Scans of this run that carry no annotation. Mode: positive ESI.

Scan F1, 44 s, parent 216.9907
| m/z | rel. int. |
|---|---|
| 216.9907 | 100 |
| 157.0487 | 6 |
| 111.0809 | 9 |
| 99.0805 | 19 |
| 95.0492 | 6 |
| 80.0613 | 5 |

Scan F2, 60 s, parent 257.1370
| m/z | rel. int. |
|---|---|
| 257.1359 | 100 |
| 239.1266 | 18 |
| 109.0656 | 6 |

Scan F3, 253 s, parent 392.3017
| m/z | rel. int. |
|---|---|
| 199.1328 | 74 |
| 155.1075 | 65 |
| 125.0963 | 62 |
| 121.1012 | 47 |
| 121.0647 | 47 |
| 111.0802 | 55 |
| 109.1015 | 81 |
| 99.0439 | 61 |
| 95.0856 | 84 |
| 93.0700 | 100 |

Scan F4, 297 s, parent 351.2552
| m/z | rel. int. |
|---|---|
| 351.2527 | 61 |
| 291.1932 | 100 |
| 163.1118 | 59 |
| 123.0804 | 59 |
| 109.0648 | 66 |
| 107.0856 | 67 |
| 97.0648 | 56 |
| 95.0854 | 88 |
| 93.0700 | 73 |
| 81.0701 | 70 |

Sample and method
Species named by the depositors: Homo sapiens
Acquired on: Q Exactive
Run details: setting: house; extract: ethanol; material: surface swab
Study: Homechem LCMS data
Tags: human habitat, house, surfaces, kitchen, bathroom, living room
